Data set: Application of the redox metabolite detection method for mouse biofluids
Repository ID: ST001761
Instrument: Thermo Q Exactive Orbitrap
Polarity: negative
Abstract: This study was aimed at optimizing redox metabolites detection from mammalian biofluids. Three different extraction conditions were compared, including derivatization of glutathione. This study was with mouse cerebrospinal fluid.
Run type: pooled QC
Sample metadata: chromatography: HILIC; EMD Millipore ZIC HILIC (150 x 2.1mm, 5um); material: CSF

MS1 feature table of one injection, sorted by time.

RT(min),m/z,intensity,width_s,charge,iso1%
6.57,199.003,5.8e4,15,-,-
6.57,456.950,5.4e4,5,-,-
6.57,137.971,5.3e4,45,-,-
6.57,340.209,4.8e4,15,-,-
6.57,184.971,4.5e4,11,-,-
6.57,149.013,3.8e4,35,-,-
6.57,184.964,3.8e4,15,-,-
6.57,294.184,3.7e4,12,-,-
6.57,213.005,3.7e4,15,-,-
6.57,152.039,3.1e4,45,-,-
6.57,116.938,2.7e4,35,-,-
6.57,236.109,2.4e4,9,-,-
6.57,196.014,2.4e4,12,-,-
6.57,318.971,2.3e4,6,-,-
6.59,310.883,2.7e4,6,-,-
6.60,165.022,2.6e5,15,-,-
6.60,371.072,5.3e4,15,-,-
6.60,153.096,3.3e4,27,-,-
6.60,92.028,2.7e4,33,-,-
6.60,213.147,2.4e4,12,-,-
6.62,163.066,1.4e5,27,-,-
6.62,80.967,1.2e5,17,-,-
6.62,140.981,9.1e4,21,-,-
6.62,130.026,6.1e4,27,-,-
6.62,130.935,3.5e4,30,-,-
6.62,105.938,3.3e4,78,-,-
6.62,159.071,3.1e4,29,-,-
6.62,173.963,2.4e4,15,-,-
6.62,121.044,2.4e4,11,-,-
6.65,118.044,6.8e4,45,-,-
6.65,371.079,4.8e4,29,1,30
6.65,135.049,4.6e4,45,-,-
6.65,146.029,4.0e4,45,-,-
6.65,459.345,3.9e4,11,-,-
6.67,426.954,1.5e5,3,-,-
6.67,416.963,7.3e4,3,-,-
6.67,261.003,5.6e4,4,-,-
6.67,267.242,5.4e4,29,-,-
6.67,239.210,2.7e4,29,-,-
6.67,365.005,2.3e4,5,-,-
6.67,265.158,3.0e5,11,1,9
6.67,283.276,2.7e5,11,1,22
6.67,253.227,2.4e5,11,1,20
6.67,279.244,1.7e5,11,1,21
6.67,261.158,1.2e5,29,-,-
6.67,269.258,1.1e5,29,-,-
6.67,227.004,6.9e4,29,-,-
6.67,229.995,5.9e4,4,-,-
6.67,309.186,4.7e4,9,-,-
6.67,225.194,4.2e4,5,-,-
6.67,242.229,3.9e4,27,-,-
6.67,350.989,3.7e4,4,-,-
6.67,298.955,3.6e4,4,-,-
6.67,220.944,3.5e4,5,-,-
6.67,277.155,2.9e4,5,-,-
6.67,166.029,2.9e4,9,-,-
6.67,213.150,2.7e4,29,-,-
6.67,150.000,2.6e4,12,-,-
6.67,383.062,2.3e4,5,-,-
6.67,180.965,2.2e4,11,-,-
6.69,237.134,1.1e5,11,-,-
6.70,204.921,5.8e4,11,-,-
6.70,232.933,5.1e4,29,-,-
6.70,250.155,4.8e4,12,-,-
6.70,183.110,3.0e4,11,-,-
6.70,213.010,2.9e4,11,-,-
6.70,187.068,2.5e4,11,-,-
6.70,163.119,2.3e4,11,-,-
6.72,241.225,1.9e5,29,-,-
6.72,293.188,1.3e5,11,-,-
6.72,147.035,2.5e5,15,-,-
6.72,162.965,1.0e5,29,-,-
6.72,264.169,9.6e4,29,-,-
6.72,223.036,9.2e4,26,1,15
6.72,144.115,7.4e4,45,-,-
6.72,135.949,6.5e4,45,-,-
6.72,92.024,5.8e4,45,-,-
6.72,200.181,5.5e4,11,-,-
6.72,199.008,4.8e4,11,-,-
6.72,179.063,3.9e4,11,-,-
6.72,239.148,3.7e4,29,-,-
6.72,170.035,3.0e4,11,-,-
6.72,262.163,2.6e4,12,-,-
6.72,199.142,2.4e4,11,-,-
6.72,194.999,2.4e4,9,-,-
6.72,262.918,2.3e4,6,-,-
6.74,299.056,2.3e4,12,-,-
6.75,282.262,1.5e5,29,-,-
6.75,94.987,1.5e5,6,-,-
6.75,168.088,1.1e5,11,-,-
6.75,140.984,9.8e4,8,-,-
6.75,198.962,6.3e4,11,-,-
6.75,182.971,6.1e4,11,-,-
6.75,185.126,3.7e4,9,-,-
6.75,125.064,3.2e4,33,-,-
6.75,185.089,3.2e4,11,-,-
6.75,129.027,3.1e4,6,-,-
6.75,276.943,3.1e4,11,-,-
6.75,169.105,2.7e4,11,-,-
6.77,220.188,2.8e5,11,-,-
